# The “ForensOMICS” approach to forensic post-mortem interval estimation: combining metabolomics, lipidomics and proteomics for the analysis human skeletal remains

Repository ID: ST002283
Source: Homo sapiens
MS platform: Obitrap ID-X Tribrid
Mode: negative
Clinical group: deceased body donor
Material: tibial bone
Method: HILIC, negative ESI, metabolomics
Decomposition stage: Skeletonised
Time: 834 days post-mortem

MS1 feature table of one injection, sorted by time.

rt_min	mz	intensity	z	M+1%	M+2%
1.67	428.177	1.0e5	-	-	-
1.67	752.393	9.3e4	-	-	-
1.67	720.368	8.9e4	-	-	-
1.67	596.266	8.5e4	-	-	-
1.67	406.184	8.4e4	-	-	-
1.67	423.199	7.8e4	-	-	-
1.67	359.156	7.7e4	-	-	-
1.67	705.321	7.4e4	-	-	-
1.67	545.234	6.9e4	-	-	-
1.67	498.218	6.7e4	-	-	-
1.68	370.208	1.8e5	-	-	-
1.68	484.239	1.7e5	-	-	-
1.68	479.224	1.7e5	-	-	-
1.68	557.292	1.7e5	-	-	-
1.68	608.304	1.7e5	-	-	-
1.68	366.177	1.6e5	-	-	-
1.68	381.176	1.6e5	-	-	-
1.68	416.213	1.5e5	-	-	-
1.68	468.208	1.5e5	-	-	-
1.68	353.145	1.5e5	-	-	-
1.68	471.256	1.4e5	-	-	-
1.68	501.266	1.4e5	-	-	-
1.68	500.234	1.4e5	-	-	-
1.68	693.357	1.4e5	-	-	-
1.68	466.228	1.3e5	-	-	-
1.68	623.314	1.3e5	-	-	-
1.68	515.282	1.2e5	-	-	-
1.68	465.245	1.2e5	-	-	-
1.68	529.298	1.2e5	-	-	-
1.68	683.370	1.2e5	-	-	-
1.68	519.256	1.1e5	-	-	-
1.68	383.156	1.1e5	-	-	-
1.68	353.229	1.1e5	-	-	-
1.68	572.303	1.1e5	-	-	-
1.68	415.181	1.0e5	-	-	-
1.68	527.226	9.7e4	-	-	-
1.68	614.315	9.7e4	-	-	-
1.68	649.295	9.5e4	-	-	-
1.68	620.303	9.3e4	-	-	-
1.68	654.346	9.2e4	-	-	-
1.68	488.234	8.8e4	-	-	-
1.68	397.171	8.7e4	-	-	-
1.68	417.197	8.6e4	-	-	-
1.68	389.145	8.6e4	-	-	-
1.68	359.112	8.2e4	-	-	-
1.68	549.266	8.1e4	-	-	-
1.68	372.187	7.9e4	-	-	-
1.68	455.261	7.9e4	-	-	-
1.68	658.284	7.9e4	-	-	-
1.68	491.232	7.9e4	-	-	-
1.68	632.303	7.8e4	-	-	-
1.68	577.260	7.7e4	-	-	-
1.68	480.207	6.9e4	-	-	-
1.68	504.244	5.9e4	-	-	-
1.68	407.154	5.6e4	-	-	-
1.69	382.208	1.8e5	-	-	-
1.69	385.171	1.7e5	-	-	-
1.69	537.266	1.7e5	-	-	-
1.69	361.150	1.7e5	-	-	-
1.69	472.240	1.7e5	-	-	-
1.69	418.971	1.5e5	-	-	-
1.69	384.224	1.5e5	-	-	-
1.69	380.192	1.3e5	-	-	-
1.69	612.334	1.3e5	-	-	-
1.69	610.319	1.3e5	-	-	-
1.69	567.276	1.2e5	-	-	-
1.69	553.297	1.2e5	-	-	-
1.69	634.319	1.2e5	-	-	-
1.69	437.215	1.2e5	-	-	-
1.69	622.319	1.1e5	-	-	-
1.69	580.307	1.1e5	-	-	-
1.69	651.346	1.1e5	-	-	-
1.69	709.352	1.1e5	-	-	-
1.69	429.214	9.9e4	-	-	-
1.69	467.261	9.5e4	-	-	-
1.69	476.213	8.5e4	-	-	-
1.69	650.315	8.4e4	-	-	-
1.69	706.353	8.2e4	-	-	-
1.69	556.309	8.1e4	-	-	-
1.69	405.175	8.0e4	-	-	-
1.69	498.255	7.2e4	-	-	-
1.69	450.197	7.2e4	-	-	-
1.69	600.334	6.1e4	-	-	-
1.69	375.187	5.9e4	-	-	-
1.69	486.199	5.3e4	-	-	-
1.70	438.234	1.9e5	-	-	-
1.70	534.316	1.7e5	1	36	-
1.70	422.202	1.5e5	-	-	-
1.70	470.224	1.5e5	-	-	-
1.70	521.271	1.3e5	-	-	-
1.70	605.108	1.2e5	-	-	-
1.70	445.207	1.1e5	-	-	-
1.70	403.182	1.1e5	-	-	-
1.70	452.250	1.0e5	-	-	-
1.70	429.197	9.7e4	-	-	-
1.70	447.222	9.4e4	-	-	-
1.70	469.276	9.2e4	-	-	-
1.70	400.218	8.7e4	-	-	-
1.70	528.283	8.1e4	-	-	-
1.70	495.292	7.3e4	-	-	-
